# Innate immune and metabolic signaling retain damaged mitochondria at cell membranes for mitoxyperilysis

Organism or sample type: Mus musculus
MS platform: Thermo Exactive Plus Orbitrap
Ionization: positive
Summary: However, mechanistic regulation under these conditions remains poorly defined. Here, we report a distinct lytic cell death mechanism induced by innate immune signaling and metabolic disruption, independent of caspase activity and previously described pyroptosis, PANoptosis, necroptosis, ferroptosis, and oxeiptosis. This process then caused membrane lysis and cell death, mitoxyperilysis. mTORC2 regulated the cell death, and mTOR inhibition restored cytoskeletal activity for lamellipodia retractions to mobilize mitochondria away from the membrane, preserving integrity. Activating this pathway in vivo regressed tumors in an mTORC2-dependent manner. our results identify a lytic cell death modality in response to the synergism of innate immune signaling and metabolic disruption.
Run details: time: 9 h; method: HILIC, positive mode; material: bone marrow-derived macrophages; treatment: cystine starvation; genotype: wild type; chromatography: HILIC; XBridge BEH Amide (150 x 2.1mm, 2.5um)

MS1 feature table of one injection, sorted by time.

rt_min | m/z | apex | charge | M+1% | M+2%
16.22 | 261.1978 | 2.2e6 | - | - | -
16.22 | 260.9749 | 2.1e6 | - | - | -
16.22 | 871.6605 | 2.1e6 | 1 | 31 | -
16.22 | 324.0955 | 1.9e6 | - | - | -
16.22 | 700.6198 | 1.5e6 | 2 | 62 | -
16.22 | 584.6525 | 1.2e6 | 2 | 100 | -
16.22 | 433.0594 | 1.0e6 | - | - | -
16.22 | 157.1334 | 9.7e5 | - | - | -
16.22 | 351.0563 | 8.8e5 | - | - | -
16.22 | 282.9434 | 5.7e5 | - | - | -
16.22 | 283.1946 | 5.6e5 | - | - | -
16.22 | 259.0721 | 4.9e5 | - | - | -
16.22 | 425.0277 | 3.7e5 | - | - | -
16.26 | 284.0660 | 2.3e6 | - | - | -
16.26 | 445.1946 | 1.9e6 | - | - | -
16.26 | 536.1147 | 1.7e6 | 2 | 35 | -
16.26 | 341.0276 | 1.3e6 | - | - | -
16.26 | 454.1110 | 1.3e6 | - | - | -
16.26 | 838.6939 | 1.1e6 | - | - | -
16.26 | 279.0977 | 9.3e5 | - | - | -
16.26 | 293.0245 | 8.2e5 | - | - | -
16.26 | 597.0655 | 5.4e5 | - | - | -
16.26 | 125.9354 | 4.2e5 | - | - | -
16.26 | 282.1420 | 3.9e5 | - | - | -
16.26 | 67.9349 | 2.2e5 | - | - | -
16.30 | 652.0820 | 2.7e6 | - | - | -
16.30 | 816.5890 | 1.8e6 | - | - | -
16.30 | 859.0923 | 7.7e5 | - | - | -
16.30 | 211.1051 | 6.0e5 | - | - | -
16.30 | 751.0406 | 5.8e5 | - | - | -
16.30 | 507.0307 | 4.5e5 | - | - | -
16.30 | 479.0957 | 3.7e5 | - | - | -
16.30 | 91.6223 | 3.5e5 | - | - | -
16.33 | 727.0487 | 2.5e6 | - | - | -
16.33 | 891.5555 | 1.3e6 | - | - | -
16.33 | 299.0431 | 8.0e5 | - | - | -
16.33 | 64.0159 | 5.2e5 | - | - | -
16.33 | 148.0344 | 2.9e5 | - | - | -
16.37 | 500.9915 | 2.1e6 | - | - | -
16.37 | 146.0187 | 1.7e6 | - | - | -
16.37 | 140.0681 | 1.4e6 | - | - | -
16.37 | 871.9950 | 1.1e6 | - | - | -
16.37 | 336.9850 | 1.1e6 | - | - | -
16.37 | 263.1362 | 6.9e5 | - | - | -
16.37 | 110.0199 | 6.3e5 | - | - | -
16.37 | 682.0187 | 5.8e5 | - | - | -
16.37 | 877.0096 | 5.5e5 | - | - | -
16.37 | 185.1815 | 4.7e5 | - | - | -
16.37 | 737.9735 | 4.7e5 | - | - | -
16.37 | 312.0399 | 3.9e5 | - | - | -
16.37 | 708.9905 | 3.8e5 | - | - | -
16.37 | 195.0990 | 3.8e5 | - | - | -
16.37 | 271.1872 | 3.6e5 | - | - | -
16.37 | 538.9691 | 2.5e5 | - | - | -
16.41 | 830.9941 | 1.0e6 | 1 | 51 | -
16.41 | 574.9621 | 8.4e5 | 1 | 24 | -
16.41 | 852.9716 | 5.9e5 | - | - | -
16.41 | 251.0432 | 5.0e5 | - | - | -
16.41 | 105.0204 | 4.9e5 | - | - | -
16.41 | 203.0525 | 3.6e5 | - | - | -
16.41 | 359.9593 | 3.2e5 | - | - | -
16.41 | 806.9928 | 3.1e5 | - | - | -
16.41 | 721.5170 | 2.8e5 | - | - | -
16.41 | 173.9844 | 2.7e5 | - | - | -
16.41 | 188.1222 | 2.3e5 | - | - | -
16.41 | 361.9594 | 2.2e5 | - | - | -
16.45 | 219.0713 | 3.3e6 | - | - | -
16.45 | 301.0739 | 2.1e6 | - | - | -
16.45 | 524.9625 | 1.9e6 | - | - | -
16.45 | 383.0769 | 1.7e6 | - | - | -
16.45 | 547.0836 | 1.6e6 | - | - | -
16.45 | 345.1000 | 1.3e6 | - | - | -
16.45 | 629.0851 | 1.2e6 | - | - | -
16.45 | 465.0801 | 1.2e6 | - | - | -
16.45 | 263.0974 | 9.7e5 | - | - | -
16.45 | 770.9690 | 9.7e5 | 1 | 27 | -
16.45 | 197.0895 | 9.3e5 | - | - | -
16.45 | 98.5119 | 8.2e5 | - | - | -
16.45 | 509.1064 | 7.0e5 | - | - | -
16.45 | 144.9821 | 6.0e5 | - | - | -
16.45 | 711.0873 | 5.5e5 | - | - | -
16.45 | 241.1155 | 5.3e5 | - | - | -
16.45 | 313.0764 | 4.7e5 | - | - | -
16.45 | 291.0946 | 4.7e5 | - | - | -
16.45 | 395.0793 | 4.4e5 | - | - | -
16.45 | 113.9636 | 3.4e5 | - | - | -
16.45 | 274.1054 | 2.8e5 | - | - | -
16.45 | 154.9901 | 2.5e5 | - | - | -
16.45 | 327.0895 | 2.4e5 | - | - | -
16.49 | 664.9967 | 1.1e6 | 1 | 22 | 58
16.49 | 738.9667 | 7.4e5 | - | - | -
16.49 | 197.0007 | 6.7e5 | - | - | -
16.49 | 427.1031 | 6.7e5 | - | - | -
16.49 | 872.9949 | 6.0e5 | - | - | -
16.49 | 185.0482 | 5.2e5 | - | - | -
16.49 | 673.1110 | 4.8e5 | - | - | -
16.49 | 491.9658 | 4.4e5 | - | - | -
16.49 | 591.1091 | 4.0e5 | - | - | -
16.49 | 397.0926 | 3.9e5 | - | - | -
16.49 | 561.0982 | 3.5e5 | - | - | -
16.49 | 643.1010 | 3.2e5 | - | - | -
16.49 | 350.2179 | 2.9e5 | - | - | -
16.49 | 305.1077 | 2.6e5 | - | - | -
16.49 | 280.9534 | 2.3e5 | - | - | -
16.49 | 199.0011 | 2.3e5 | - | - | -
16.52 | 582.9941 | 1.4e6 | - | - | -
16.52 | 584.9823 | 7.1e5 | - | - | -
16.52 | 249.0817 | 6.4e5 | - | - | -
16.52 | 257.0536 | 5.4e5 | - | - | -
16.52 | 795.0073 | 5.1e5 | - | - | -
16.52 | 235.0784 | 5.1e5 | - | - | -
16.52 | 513.1269 | 4.2e5 | - | - | -
16.52 | 227.0999 | 4.1e5 | - | - | -
16.52 | 129.0521 | 4.0e5 | - | - | -
16.52 | 573.9685 | 3.8e5 | - | - | -
16.52 | 179.0677 | 2.7e5 | - | - | -
16.52 | 759.9775 | 2.7e5 | - | - | -
16.52 | 84.1235 | 2.5e5 | - | - | -
16.52 | 554.9717 | 2.3e5 | - | - | -
16.52 | 271.9724 | 2.1e5 | - | - | -
16.56 | 183.0991 | 3.1e6 | - | - | -
16.56 | 146.0187 | 1.5e6 | - | - | -
16.56 | 606.9651 | 1.1e6 | 1 | 21 | -
16.56 | 746.9993 | 8.8e5 | - | - | -
16.56 | 331.0843 | 8.6e5 | - | - | -
16.56 | 707.9902 | 7.7e5 | - | - | -
16.56 | 820.9696 | 7.2e5 | - | - | -
16.56 | 836.0078 | 4.6e5 | 2 | 53 | -
16.56 | 268.9530 | 4.4e5 | - | - | -
16.56 | 655.9709 | 4.2e5 | - | - | -
16.56 | 284.9717 | 4.1e5 | - | - | -
16.56 | 530.9815 | 3.0e5 | - | - | -
16.56 | 417.9796 | 2.9e5 | - | - | -
16.56 | 104.9806 | 2.5e5 | - | - | -
16.56 | 433.2397 | 2.3e5 | - | - | -
16.60 | 638.0106 | 2.1e6 | 1 | 19 | -
16.60 | 418.9880 | 1.8e6 | - | - | -
16.60 | 789.9922 | 1.1e6 | 2 | 52 | -
16.60 | 209.1146 | 8.3e5 | - | - | -
16.60 | 829.0019 | 8.2e5 | - | - | -
16.60 | 844.5203 | 7.2e5 | - | - | -
16.60 | 426.2172 | 4.4e5 | - | - | -
16.60 | 447.0193 | 3.2e5 | - | - | -
16.60 | 90.6390 | 2.7e5 | - | - | -
16.60 | 60.0446 | 2.5e5 | - | - | -
16.60 | 523.9656 | 2.3e5 | - | - | -
16.64 | 679.5129 | 1.5e6 | - | - | -
16.64 | 518.0145 | 8.8e5 | - | - | -
16.64 | 872.4961 | 5.7e5 | 1 | 60 | -
16.64 | 595.9736 | 5.7e5 | - | - | -
16.64 | 307.2236 | 4.2e5 | - | - | -
16.64 | 718.9765 | 3.6e5 | - | - | -
16.64 | 713.0045 | 2.9e5 | - | - | -
16.64 | 185.0877 | 2.3e5 | - | - | -
16.64 | 185.1406 | 2.3e5 | - | - | -
16.68 | 803.5199 | 5.6e5 | - | - | -
16.68 | 831.4964 | 5.5e5 | - | - | -
16.68 | 636.9740 | 5.5e5 | - | - | -
16.68 | 455.3122 | 4.5e5 | - | - | -
16.68 | 283.0136 | 4.1e5 | - | - | -
16.68 | 268.9497 | 4.0e5 | - | - | -
16.68 | 186.9275 | 3.2e5 | - | - | -
16.68 | 223.0937 | 2.7e5 | - | - | -
16.68 | 611.0248 | 2.5e5 | - | - | -
16.68 | 104.9807 | 2.1e5 | - | - | -
16.71 | 720.5146 | 2.6e6 | - | - | -
16.71 | 268.8812 | 7.3e5 | - | - | -
16.71 | 744.5126 | 6.2e5 | - | - | -
16.71 | 104.9639 | 4.8e5 | - | - | -
16.71 | 543.9817 | 4.6e5 | - | - | -
16.71 | 749.4912 | 4.6e5 | - | - | -
16.71 | 213.1458 | 4.2e5 | - | - | -
16.71 | 868.0172 | 3.9e5 | - | - | -
16.71 | 372.1107 | 3.8e5 | - | - | -
16.71 | 454.1144 | 3.2e5 | - | - | -
16.71 | 754.0051 | 3.2e5 | - | - | -
16.71 | 239.1613 | 3.0e5 | - | - | -
16.71 | 253.9737 | 2.8e5 | - | - | -
16.71 | 169.9857 | 2.6e5 | - | - | -
16.71 | 514.6993 | 2.3e5 | - | - | -
16.71 | 888.9963 | 2.2e5 | - | - | -
16.71 | 772.9711 | 2.2e5 | - | - | -
16.75 | 399.9992 | 3.2e6 | - | - | -
16.75 | 761.5152 | 3.1e6 | 1 | 13 | -
16.75 | 728.0100 | 2.1e6 | - | - | -
16.75 | 810.0130 | 1.6e6 | - | - | -
16.75 | 892.0150 | 1.2e6 | - | - | -
16.75 | 638.5121 | 9.6e5 | - | - | -
16.75 | 867.5157 | 8.0e5 | - | - | -
16.75 | 625.9854 | 6.6e5 | 1 | 40 | -
16.75 | 785.5132 | 5.8e5 | 2 | 53 | -
16.75 | 826.5151 | 5.6e5 | - | - | -
16.75 | 366.9949 | 4.6e5 | - | - | -
16.75 | 393.2967 | 4.5e5 | - | - | -
16.75 | 319.9921 | 4.1e5 | - | - | -
16.75 | 269.0435 | 3.9e5 | - | - | -
16.75 | 596.4747 | 3.9e5 | - | - | -
16.75 | 155.9866 | 3.4e5 | - | - | -
16.75 | 362.9563 | 3.0e5 | - | - | -
16.75 | 499.9826 | 2.8e5 | - | - | -
16.75 | 333.9910 | 2.7e5 | - | - | -
16.75 | 800.9788 | 2.6e5 | - | - | -
16.75 | 105.0031 | 2.5e5 | - | - | -
16.75 | 209.0782 | 2.2e5 | - | - | -
16.75 | 795.5090 | 2.1e5 | - | - | -
16.79 | 803.0184 | 1.9e6 | 1 | 9 | -
16.79 | 677.9744 | 4.8e5 | - | - | -
16.79 | 597.5113 | 4.4e5 | - | - | -
16.79 | 269.0470 | 2.9e5 | - | - | -
16.79 | 227.1250 | 2.4e5 | - | - | -
16.79 | 585.4840 | 2.3e5 | - | - | -
16.83 | 511.1305 | 1.8e6 | - | - | -
16.83 | 721.0159 | 1.1e6 | - | - | -
16.83 | 219.0714 | 3.9e5 | - | - | -
16.83 | 708.9898 | 3.7e5 | - | - | -
16.83 | 584.0285 | 3.2e5 | - | - | -
16.83 | 82.0262 | 2.8e5 | - | - | -
16.83 | 501.9949 | 2.8e5 | - | - | -
16.83 | 354.0082 | 2.6e5 | - | - | -
16.83 | 463.0704 | 2.3e5 | - | - | -
16.83 | 123.0027 | 2.2e5 | - | - | -
16.83 | 185.1420 | 2.2e5 | - | - | -
16.86 | 354.0762 | 3.1e6 | - | - | -
16.86 | 244.0786 | 2.7e6 | - | - | -
16.86 | 436.0793 | 1.9e6 | - | - | -
16.86 | 518.0826 | 1.5e6 | - | - | -
16.86 | 286.0892 | 1.2e6 | - | - | -
16.86 | 296.9924 | 1.2e6 | - | - | -
16.86 | 600.0854 | 7.9e5 | - | - | -
16.86 | 600.0177 | 6.7e5 | - | - | -
16.86 | 543.0027 | 6.5e5 | - | - | -
16.86 | 682.0866 | 6.4e5 | - | - | -
16.86 | 749.9905 | 4.8e5 | - | - | -
16.86 | 790.9920 | 3.9e5 | 2 | 64 | -
16.86 | 556.0328 | 3.6e5 | - | - | -
16.86 | 622.0668 | 3.1e5 | - | - | -
16.86 | 255.9857 | 2.9e5 | - | - | -
16.86 | 667.4879 | 2.6e5 | - | - | -
16.86 | 460.9987 | 2.6e5 | - | - | -
16.86 | 193.0834 | 2.5e5 | - | - | -
16.86 | 764.0889 | 2.5e5 | - | - | -
16.86 | 786.0710 | 2.4e5 | - | - | -
16.86 | 301.1402 | 2.3e5 | - | - | -
16.86 | 226.9874 | 2.2e5 | - | - | -
16.90 | 249.0816 | 1.0e6 | - | - | -
16.90 | 74.0964 | 9.9e5 | - | - | -
16.90 | 816.5288 | 8.8e5 | 2 | 65 | -
16.90 | 659.0955 | 5.2e5 | - | - | -
16.90 | 328.9533 | 5.0e5 | - | - | -
16.90 | 819.9764 | 4.7e5 | - | - | -
16.90 | 765.9924 | 3.2e5 | - | - | -
16.90 | 335.0941 | 2.6e5 | - | - | -
16.90 | 666.0306 | 2.4e5 | - | - | -
16.94 | 790.0405 | 2.9e6 | 1 | 21 | -
16.94 | 872.0428 | 2.1e6 | 1 | 21 | -
16.94 | 216.0216 | 1.3e6 | - | - | -
16.94 | 775.5266 | 1.0e6 | - | - | -
16.94 | 734.5266 | 8.6e5 | - | - | -
16.94 | 857.5294 | 7.9e5 | 2 | 69 | -
16.94 | 898.5315 | 7.2e5 | - | - | -
16.94 | 327.0507 | 5.4e5 | - | - | -
16.94 | 227.9772 | 2.9e5 | - | - | -
16.94 | 693.5244 | 2.6e5 | - | - | -
16.94 | 830.0055 | 2.2e5 | - | - | -
16.98 | 369.0723 | 2.6e6 | - | - | -
16.98 | 533.0791 | 1.4e6 | - | - | -
16.98 | 615.0803 | 1.3e6 | - | - | -
16.98 | 451.0755 | 1.1e6 | - | - | -
16.98 | 287.0695 | 1.0e6 | - | - | -
17.01 | 837.5386 | 3.1e6 | 2 | 55 | -
17.01 | 187.1189 | 2.0e6 | - | - | -
17.01 | 810.1531 | 9.1e5 | - | - | -
17.01 | 516.7667 | 6.7e5 | 2 | 35 | -
17.01 | 326.0302 | 6.3e5 | - | - | -
17.01 | 440.1207 | 5.1e5 | - | - | -
17.01 | 90.0549 | 4.5e5 | - | - | -
17.01 | 366.1959 | 4.4e5 | - | - | -
17.01 | 784.5146 | 3.9e5 | - | - | -
17.01 | 825.5156 | 3.7e5 | - | - | -
17.01 | 398.0045 | 3.0e5 | - | - | -
17.01 | 267.9985 | 2.6e5 | - | - | -
17.01 | 729.0493 | 2.4e5 | - | - | -
17.01 | 736.0448 | 2.3e5 | - | - | -
17.01 | 221.1145 | 2.2e5 | - | - | -
17.05 | 285.1275 | 3.3e6 | - | - | -
17.05 | 646.1480 | 3.3e6 | - | - | -
17.05 | 158.0300 | 3.1e6 | - | - | -
17.05 | 821.1080 | 2.9e6 | - | - | -
17.05 | 728.1506 | 2.6e6 | - | - | -
17.05 | 714.5355 | 2.4e6 | - | - | -
17.05 | 564.1454 | 2.3e6 | 1 | 15 | -
17.05 | 155.0556 | 1.8e6 | - | - | -
17.05 | 673.5337 | 1.8e6 | 2 | 40 | -
17.05 | 137.0451 | 1.6e6 | - | - | -
17.05 | 177.0375 | 1.5e6 | - | - | -
17.05 | 797.0399 | 1.5e6 | - | - | -
17.05 | 791.0608 | 1.4e6 | - | - | -
17.05 | 879.0426 | 1.4e6 | 2 | 60 | -
17.05 | 709.0577 | 1.3e6 | - | - | -
17.05 | 873.0638 | 1.3e6 | 2 | 62 | -
17.05 | 756.0377 | 1.3e6 | 2 | 47 | -
17.05 | 826.5853 | 9.8e5 | - | - | -
17.05 | 715.0375 | 9.2e5 | - | - | -
17.05 | 632.5327 | 8.7e5 | 2 | 40 | -
17.05 | 832.5640 | 8.3e5 | - | - | -
17.05 | 562.0105 | 7.0e5 | - | - | -
17.05 | 341.0432 | 6.8e5 | - | - | -
17.05 | 316.0015 | 5.0e5 | - | - | -
17.05 | 177.0744 | 4.9e5 | - | - | -
17.05 | 432.0045 | 4.9e5 | - | - | -
17.05 | 726.0157 | 4.8e5 | - | - | -
17.05 | 572.0395 | 4.4e5 | - | - | -
17.05 | 112.0368 | 3.8e5 | - | - | -
17.05 | 259.0405 | 3.7e5 | - | - | -
17.05 | 480.0077 | 3.5e5 | - | - | -
17.05 | 808.0175 | 3.3e5 | - | - | -
17.05 | 868.0880 | 2.8e5 | - | - | -
17.05 | 309.2029 | 2.6e5 | - | - | -
17.05 | 233.9989 | 2.3e5 | - | - | -
17.05 | 349.1202 | 2.1e5 | - | - | -
17.09 | 294.1805 | 2.3e6 | 1 | 22 | -
17.09 | 337.1449 | 1.4e6 | - | - | -
17.09 | 316.1623 | 1.1e6 | - | - | -
17.09 | 338.1445 | 8.3e5 | - | - | -
17.09 | 420.1472 | 7.0e5 | - | - | -
17.09 | 217.0615 | 5.7e5 | - | - | -
17.09 | 866.5171 | 4.1e5 | - | - | -
17.09 | 313.1240 | 3.1e5 | - | - | -
17.12 | 162.1123 | 3.1e6 | - | - | -
17.12 | 189.1344 | 1.1e6 | - | - | -
17.12 | 502.1507 | 5.6e5 | - | - | -
17.12 | 348.0997 | 5.6e5 | - | - | -
17.12 | 584.1540 | 4.7e5 | - | - | -
17.12 | 666.1561 | 4.1e5 | - | - | -
17.12 | 154.9772 | 2.2e5 | - | - | -
17.16 | 266.0969 | 2.3e6 | - | - | -
17.16 | 125.0209 | 1.6e6 | - | - | -
17.16 | 430.1029 | 8.7e5 | - | - | -
17.16 | 638.5119 | 8.6e5 | - | - | -
17.16 | 268.8827 | 7.4e5 | - | - | -
17.16 | 795.0069 | 3.5e5 | - | - | -
17.16 | 105.0210 | 3.5e5 | - | - | -
17.16 | 409.9627 | 2.7e5 | - | - | -
17.16 | 597.5112 | 2.5e5 | - | - | -
17.16 | 211.1163 | 2.2e5 | - | - | -
17.16 | 626.9856 | 2.2e5 | - | - | -
17.20 | 679.5127 | 1.5e6 | - | - | -
17.20 | 831.4965 | 5.5e5 | - | - | -
17.20 | 543.9819 | 4.9e5 | 2 | 75 | -
17.20 | 708.4911 | 3.5e5 | - | - | -
17.20 | 268.9493 | 3.5e5 | - | - | -
17.20 | 748.0024 | 2.2e5 | - | - | -
17.24 | 303.0531 | 1.7e6 | - | - | -
17.24 | 221.0505 | 1.1e6 | - | - | -
17.24 | 162.0248 | 9.2e5 | - | - | -
17.24 | 631.0644 | 8.6e5 | - | - | -
17.24 | 385.0560 | 7.4e5 | - | - | -
17.24 | 467.0594 | 6.8e5 | - | - | -
17.24 | 549.0625 | 6.3e5 | - | - | -
17.24 | 199.0687 | 5.9e5 | - | - | -
17.24 | 213.1095 | 5.8e5 | - | - | -
17.24 | 490.0366 | 3.7e5 | - | - | -
17.24 | 140.0430 | 3.6e5 | - | - | -
17.24 | 585.4838 | 3.1e5 | - | - | -
17.24 | 554.9713 | 3.0e5 | - | - | -
17.27 | 333.0635 | 2.2e6 | - | - | -
17.27 | 661.0750 | 1.0e6 | - | - | -
17.27 | 229.0791 | 1.0e6 | - | - | -
17.27 | 749.5301 | 9.8e5 | - | - | -
17.27 | 790.5319 | 9.3e5 | 2 | 50 | -
17.27 | 326.0302 | 8.0e5 | - | - | -
17.27 | 387.0718 | 6.9e5 | - | - | -
17.27 | 708.5290 | 6.5e5 | - | - | -
17.27 | 185.1803 | 4.4e5 | - | - | -
17.27 | 257.9880 | 3.8e5 | - | - | -
17.27 | 279.9697 | 3.3e5 | - | - | -
17.31 | 820.0515 | 2.5e6 | 1 | 24 | -
17.31 | 831.5347 | 1.3e6 | 1 | 21 | -
17.31 | 872.5349 | 1.1e6 | - | - | -
17.31 | 392.0332 | 8.4e5 | - | - | -
17.31 | 660.0242 | 6.6e5 | - | - | -
17.31 | 832.0360 | 6.5e5 | - | - | -
17.31 | 669.5186 | 5.5e5 | - | - | -
17.31 | 667.5292 | 5.0e5 | - | - | -
17.31 | 742.0266 | 5.0e5 | - | - | -
17.31 | 277.1263 | 3.6e5 | - | - | -
17.31 | 633.0801 | 3.6e5 | - | - | -
17.31 | 824.0296 | 3.5e5 | - | - | -
17.31 | 255.1447 | 3.4e5 | - | - | -
17.31 | 759.9769 | 3.4e5 | - | - | -
17.31 | 626.5273 | 2.9e5 | - | - | -
17.31 | 157.0834 | 2.2e5 | - | - | -
17.35 | 246.0319 | 2.8e6 | - | - | -
17.35 | 205.0557 | 2.0e6 | - | - | -
17.35 | 369.0611 | 1.4e6 | - | - | -
17.35 | 578.0215 | 8.3e5 | - | - | -
17.35 | 414.0154 | 7.5e5 | - | - | -
17.35 | 173.0296 | 6.1e5 | - | - | -
17.35 | 337.0350 | 5.1e5 | - | - | -
17.35 | 750.0316 | 4.0e5 | - | - | -
